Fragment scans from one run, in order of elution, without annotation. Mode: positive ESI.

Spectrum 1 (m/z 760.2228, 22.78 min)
(431.088 76); (417.036 252); (416.038 124); (415.037 182); (361.027 159)
(360.030 126); (359.029 223); (357.069 140); (356.071 105); (355.071 203)
(343.017 188); (342.019 128); (341.019 273); (301.060 171); (300.063 177)
(299.063 380); (283.049 213); (282.052 168); (281.052 476); (239.095 72)
(225.044 194); (223.081 74); (222.085 68); (221.085 313); (184.074 999)
(151.042 75); (149.045 463); (147.066 115)

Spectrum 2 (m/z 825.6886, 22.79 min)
(807.685 226); (796.408 64); (766.609 334); (765.634 168); (184.059 999)

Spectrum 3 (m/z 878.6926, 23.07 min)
(868.974 45); (819.758 46); (818.716 42); (186.117 54); (185.041 198)
(184.076 999)

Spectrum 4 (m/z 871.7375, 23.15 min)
(854.104 114); (853.425 47); (852.653 123); (839.701 83); (836.774 74)
(835.636 82); (813.630 831); (812.610 631); (811.981 209); (731.643 40)
(689.528 130); (688.546 999); (633.493 63); (611.544 51); (597.533 84)
(520.683 41)

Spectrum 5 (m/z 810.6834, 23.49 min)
(752.592 148); (751.584 130); (628.597 353); (627.590 357); (626.581 65)
(264.269 43); (185.078 61); (184.074 999); (146.982 122)

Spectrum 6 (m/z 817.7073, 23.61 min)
(799.831 165); (774.743 43); (761.789 98); (186.042 95); (185.061 288)
(184.070 999)

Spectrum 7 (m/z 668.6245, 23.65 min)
(312.299 96); (311.296 995); (284.268 83); (283.264 999)

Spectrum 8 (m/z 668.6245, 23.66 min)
(311.316 999); (283.288 871)

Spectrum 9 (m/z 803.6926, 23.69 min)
(785.730 86); (784.722 183); (184.984 165); (184.114 999)

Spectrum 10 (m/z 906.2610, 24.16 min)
(429.090 248); (415.038 82); (400.986 47); (359.030 200); (355.071 452)
(341.019 225); (299.063 122); (285.011 55); (281.052 157); (239.096 77)
(225.044 99); (221.085 231); (185.078 101); (184.074 999); (149.045 113)

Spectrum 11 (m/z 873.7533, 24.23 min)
(872.190 68); (865.088 273); (856.831 324); (855.807 999); (854.688 255)
(844.829 174); (843.946 109); (838.866 381); (837.780 541); (831.609 100)
(828.804 70); (815.809 359); (814.952 161); (813.966 196); (812.164 82)
(785.671 67); (712.000 72); (697.806 101); (690.717 284); (690.074 97)
(635.475 263); (634.517 81); (627.498 91); (615.613 86); (575.566 71)
(570.362 78); (557.008 69); (531.411 70)

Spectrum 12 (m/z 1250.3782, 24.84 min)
(1201.345 999); (1200.198 180); (979.312 41)

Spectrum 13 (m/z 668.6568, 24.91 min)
(668.660 167); (650.669 999); (632.642 66); (311.316 200); (283.275 163)

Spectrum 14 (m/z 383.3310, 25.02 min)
(383.328 999); (365.286 131); (355.328 9); (347.221 8); (341.217 7)
(339.234 8); (337.295 11); (327.081 38); (325.144 9); (323.217 24)
(311.337 9); (309.107 6); (295.164 18); (281.206 8); (271.224 9)
(267.215 7); (253.087 23); (247.232 17); (239.235 11); (225.219 7)
(223.163 9); (211.203 8); (183.162 8); (175.185 7); (163.185 12)
(157.087 13); (137.141 10); (123.108 12)

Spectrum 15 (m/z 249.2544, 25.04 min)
(231.128 129); (132.107 999); (118.127 283)

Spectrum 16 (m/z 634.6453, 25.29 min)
(634.647 53); (616.641 228); (615.629 47); (368.390 133); (284.289 61)
(283.284 253); (282.280 213); (266.283 299); (265.273 999); (264.270 854)
(253.273 126); (252.270 124)

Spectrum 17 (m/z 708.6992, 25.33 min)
(691.633 342); (690.651 806); (681.498 43); (673.571 65); (672.590 145)
(664.322 82); (663.440 566); (651.450 82); (650.601 999); (649.616 46)
(648.730 90); (647.643 45); (632.566 484); (620.577 51); (596.293 43)
(578.379 51); (523.560 87); (463.250 59); (452.342 65); (449.272 46)
(440.437 45); (437.294 49); (435.268 79); (411.267 48)

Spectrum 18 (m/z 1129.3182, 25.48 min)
(429.091 137); (415.038 158); (400.985 118); (361.027 176); (360.030 182)
(359.029 534); (357.070 250); (356.072 366); (355.071 767); (343.018 182)
(342.020 257); (341.019 639); (301.060 122); (300.063 158); (299.062 547)
(285.011 424); (283.050 117); (282.051 165); (281.052 753); (267.000 176)
(239.096 402); (226.045 120); (225.044 635); (222.084 149); (221.085 999)
(207.033 144); (149.045 803); (147.066 150)

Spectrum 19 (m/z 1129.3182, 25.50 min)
(429.089 153); (416.038 124); (415.039 223); (401.985 104); (400.986 231)
(360.030 247); (359.030 619); (356.072 437); (355.071 876); (344.979 148)
(342.020 303); (341.019 667); (324.987 91); (300.062 228); (299.063 644)
(286.010 110); (285.010 434); (282.053 201); (281.052 700); (267.000 199)
(239.096 318); (226.045 115); (225.044 668); (222.086 175); (221.085 999)
(207.033 174); (149.045 721); (147.066 162)

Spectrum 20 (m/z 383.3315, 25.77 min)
(383.334 999); (365.284 127); (355.160 8); (337.355 9); (327.110 39)
(325.226 8); (323.177 31); (309.116 9); (301.311 6); (295.149 17)
(285.323 5); (283.182 5); (281.286 7); (271.203 7); (267.251 6)
(257.272 7); (253.114 20); (247.307 12); (243.143 8); (239.265 12)
(225.171 6); (209.086 7); (165.133 6); (163.176 14); (157.111 18)
(137.154 9); (123.136 8); (95.075 7)

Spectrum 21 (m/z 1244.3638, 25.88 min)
(1226.989 999); (1226.019 904); (1215.621 167); (1208.783 507); (1207.138 635)
(1198.825 171); (1192.098 362); (1185.081 406); (1184.462 206); (1183.586 188)
(1154.869 264); (1113.051 238); (1110.071 353); (1103.193 146); (1082.388 319)
(1081.037 161); (1061.823 165); (1060.790 191); (1058.455 159); (1054.400 467)
(1028.885 213); (998.035 200); (988.017 274); (986.197 437); (944.518 154)
(932.643 401); (922.932 305); (829.546 208)

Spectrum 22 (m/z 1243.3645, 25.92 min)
(1226.228 661); (1225.156 999); (1214.033 61); (1208.060 44); (1207.395 77)
(1199.698 95); (1185.114 73); (1184.259 52); (1183.604 91); (1182.718 49)
(1169.453 42); (1158.466 70); (1069.133 42); (923.415 46)

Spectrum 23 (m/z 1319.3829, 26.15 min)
(1302.996 379); (1302.365 198); (1301.632 999); (1300.544 123); (1283.447 446)
(1281.418 259); (1269.694 130); (1261.474 155); (1258.957 129); (1245.489 152)
(1236.248 150); (1234.600 119); (1218.475 436); (1185.149 141); (1177.348 342)
(1176.525 164); (1149.208 129); (1119.204 123); (1028.896 170); (980.882 167)
(965.729 125); (799.634 123); (698.990 142); (675.634 125); (612.652 228)
(562.443 215); (429.190 165); (325.747 172)

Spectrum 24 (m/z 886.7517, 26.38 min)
(869.751 999); (851.785 182); (613.553 77); (577.576 370); (575.571 950)

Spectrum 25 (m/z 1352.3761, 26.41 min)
(1335.424 155); (1334.491 52); (1333.775 54); (1319.526 42); (1317.563 54)
(579.223 52); (577.050 50); (505.177 243); (504.192 241); (503.133 460)
(431.113 462); (430.102 547); (429.100 966); (415.097 107); (369.136 55)
(358.987 73); (357.092 276); (356.090 445); (355.064 999); (343.039 82)
(342.025 147); (341.054 311); (327.018 86); (326.018 44); (325.021 123)
(283.130 45); (282.105 79); (281.045 294)

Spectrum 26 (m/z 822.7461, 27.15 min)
(805.816 579); (805.015 68); (605.590 115); (604.610 81); (579.534 189)
(578.567 168); (577.557 498); (576.580 371); (575.550 99); (551.512 999)
(550.536 953); (549.542 836); (548.559 550); (547.572 174); (523.492 747)
(522.527 823); (521.560 266)

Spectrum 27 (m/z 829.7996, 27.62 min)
(812.856 64); (571.489 307); (570.687 999); (524.535 122); (523.632 447)

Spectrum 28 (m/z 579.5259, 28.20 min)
(504.616 764); (322.384 999); (321.384 628); (314.366 772); (313.326 668)
(267.324 297)

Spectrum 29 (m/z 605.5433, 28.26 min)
(548.580 105); (531.595 69); (530.582 369); (512.574 53); (341.364 105)
(340.354 300); (339.360 263); (323.359 59); (322.335 248); (321.357 233)
(320.350 107); (319.329 91); (267.316 130); (266.316 999)

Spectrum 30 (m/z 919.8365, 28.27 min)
(902.775 263); (901.757 999); (889.951 160); (880.797 137); (875.566 180)
(859.630 437); (774.774 141); (763.732 135); (717.572 165); (693.566 210)
(667.667 127); (663.678 607); (649.560 551); (637.662 489); (635.542 287)
(633.655 203); (621.857 136); (615.579 301); (613.729 279); (604.915 179)
(599.595 160); (581.377 152); (577.753 195); (559.634 184); (547.460 156)
(524.694 143); (505.596 129); (411.386 132)

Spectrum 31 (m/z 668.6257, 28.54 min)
(651.693 129); (650.629 167); (371.369 759); (370.373 999); (369.350 468)
(311.327 282); (283.300 232)

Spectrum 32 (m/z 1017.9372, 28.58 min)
(649.669 559); (647.688 267); (565.588 76); (493.521 84); (369.377 999)

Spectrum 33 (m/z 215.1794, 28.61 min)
(187.161 791); (173.126 552); (159.129 999); (147.168 224); (145.093 486)
(135.171 225); (133.086 855); (131.114 151); (121.100 403); (119.140 451)
(105.075 232)

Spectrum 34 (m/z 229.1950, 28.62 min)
(211.099 48); (201.188 646); (187.197 473); (173.157 987); (159.115 568)
(149.099 190); (147.121 999); (145.132 145); (135.114 533); (133.092 619)
(123.146 49); (121.135 444); (119.120 426); (107.094 93); (105.117 77)
(95.117 237); (93.131 42); (81.071 153)

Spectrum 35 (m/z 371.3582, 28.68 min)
(289.308 365); (288.261 563); (275.300 271); (274.260 503); (260.212 677)
(259.243 501); (258.232 508); (245.252 618); (244.254 999); (243.245 310)
(235.244 291); (234.239 468); (233.214 273); (230.279 296); (217.177 291)
(216.229 434); (205.191 338); (204.248 415); (203.166 306); (190.188 437)
(176.197 394); (162.141 559); (161.149 329); (149.143 384); (148.126 290)
(147.152 384); (136.090 318); (135.109 367)

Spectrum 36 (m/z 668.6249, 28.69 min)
(651.543 246); (650.614 396); (610.508 44); (530.649 49); (371.380 479)
(370.321 920); (369.362 400); (311.309 999); (284.081 40); (283.290 836)

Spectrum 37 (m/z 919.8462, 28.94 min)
(902.889 302); (901.977 105); (859.555 51); (646.638 116); (645.750 71)
(632.608 441); (631.603 229); (620.615 999); (619.632 550); (618.666 105)
(617.701 60); (606.589 83); (605.671 65); (604.563 266); (603.557 188)
(592.554 430); (591.570 288); (578.617 46)

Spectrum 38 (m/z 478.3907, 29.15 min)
(461.249 999); (460.140 910); (443.324 199); (442.465 94); (437.111 121)
(435.317 125); (434.299 123); (433.448 110); (432.312 79); (421.191 234)
(420.179 191); (419.185 376); (418.320 173); (415.309 102); (393.007 144)
(391.278 114); (390.210 61); (389.211 64); (379.195 67); (365.234 125)
(363.135 73); (359.292 62); (348.286 62); (346.995 64); (341.236 60)
(337.281 76); (320.144 70); (293.233 70)

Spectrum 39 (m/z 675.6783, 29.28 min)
(658.563 44); (370.408 52); (307.231 315); (306.217 999); (305.220 804)

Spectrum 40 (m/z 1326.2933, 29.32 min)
(1309.539 114); (1308.362 86); (1305.295 470); (1296.288 128); (1295.442 153)
(1290.491 156); (1281.126 135); (1267.388 98); (1265.906 135); (1246.624 182)
(1153.334 456); (1070.074 47); (1068.230 263); (1044.209 72); (1042.998 60)
(843.522 61); (779.519 68); (675.683 482); (674.713 999); (673.725 574)
(640.195 166); (511.304 99)

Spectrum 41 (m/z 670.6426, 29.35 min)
(653.548 550); (652.634 999); (635.537 105); (634.574 136); (627.214 60)
(612.284 185); (611.361 137); (610.417 85); (583.393 128); (582.524 97)
(569.539 53); (565.642 99); (557.262 69); (540.192 81); (539.293 82)
(532.474 231); (523.606 54); (512.460 60); (482.397 56); (397.425 64)
(371.435 210); (370.405 269); (313.319 207); (312.299 231); (303.300 250)
(285.317 93); (284.253 107); (283.288 225)

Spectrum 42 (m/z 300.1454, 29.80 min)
(283.138 999); (282.131 887); (273.286 58); (265.200 61); (264.175 84)
(259.073 63); (258.177 183); (257.283 52); (256.144 78); (254.253 159)
(244.184 42); (242.152 133); (241.098 95); (240.242 238); (237.276 44)
(222.208 41); (214.974 88); (204.212 41); (200.124 454); (199.077 420)
(176.168 46); (173.150 42); (168.175 41); (137.143 53)

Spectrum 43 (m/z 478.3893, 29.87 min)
(478.385 999); (462.328 47); (461.304 596); (460.415 507); (459.517 164)
(443.341 163); (442.356 63); (437.137 58); (436.166 51); (435.226 75)
(434.260 46); (433.312 70); (432.318 50); (421.208 166); (420.243 164)
(419.209 187); (418.302 229); (415.375 65); (401.408 45); (394.022 48)
(393.149 158); (391.244 69); (377.208 46); (365.240 47); (363.294 39)
(337.294 49); (319.256 50); (307.273 41)

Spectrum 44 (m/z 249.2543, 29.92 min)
(231.121 104); (132.134 999); (118.129 280)

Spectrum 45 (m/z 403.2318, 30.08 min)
(384.229 48); (284.268 236); (283.264 999)

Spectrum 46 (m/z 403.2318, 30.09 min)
(386.158 49); (385.234 161); (384.265 55); (343.108 53); (329.129 308)
(284.254 300); (283.275 999)

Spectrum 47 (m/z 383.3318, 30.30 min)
(383.335 999); (366.189 9); (365.249 126); (355.354 6); (347.265 9)
(341.216 7); (339.280 7); (327.137 28); (325.188 11); (324.259 7)
(323.155 34); (309.145 8); (301.199 11); (299.192 6); (295.215 15)
(281.112 10); (271.286 9); (269.145 7); (267.207 8); (253.195 21)
(247.250 14); (239.229 9); (225.221 8); (197.143 7); (163.110 11)
(157.095 11); (137.145 8); (123.024 6)

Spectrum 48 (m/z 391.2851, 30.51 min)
(391.280 999); (375.194 182); (374.281 251); (357.275 53); (334.186 53)
(333.042 54); (332.174 136); (280.159 791); (279.161 404); (262.106 164)
(261.191 94); (168.048 107); (166.981 185); (150.076 467); (149.009 974)
(114.126 156); (113.082 323); (71.033 141)

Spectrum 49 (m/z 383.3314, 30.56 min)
(366.359 47); (365.269 999); (347.323 55); (341.251 49); (338.916 52)
(337.248 52); (327.157 224); (325.165 105); (324.268 47); (323.208 240)
(309.253 45); (301.189 76); (295.143 149); (281.182 49); (271.284 52)
(267.127 67); (257.265 49); (253.067 183); (251.179 52); (247.233 109)
(239.179 78); (237.161 45); (209.189 44); (183.048 47); (163.212 76)
(137.098 48); (123.047 83); (107.066 51)

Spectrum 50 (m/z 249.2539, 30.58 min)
(231.154 106); (132.143 999); (118.136 277)

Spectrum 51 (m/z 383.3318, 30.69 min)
(366.341 67); (365.294 999); (347.153 60); (339.174 47); (337.259 55)
(327.170 216); (325.197 74); (323.232 219); (309.314 76); (301.280 72)
(295.175 131); (285.313 61); (283.123 43); (271.255 49); (268.977 42)
(257.288 73); (253.137 155); (251.142 69); (243.276 48); (239.165 67)
(225.155 53); (213.193 44); (211.224 47); (209.133 42); (163.153 106)
(157.172 86); (137.172 72); (123.125 72)

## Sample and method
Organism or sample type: Homo sapiens
Mass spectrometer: LTQ Velos ETD
Study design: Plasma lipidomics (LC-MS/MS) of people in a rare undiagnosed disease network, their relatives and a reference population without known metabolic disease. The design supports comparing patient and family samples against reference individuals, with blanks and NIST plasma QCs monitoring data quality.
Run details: method: LC-MS/MS lipidomics positive mode; material: blood plasma; clinical group: reference population, no known metabolic disease
Data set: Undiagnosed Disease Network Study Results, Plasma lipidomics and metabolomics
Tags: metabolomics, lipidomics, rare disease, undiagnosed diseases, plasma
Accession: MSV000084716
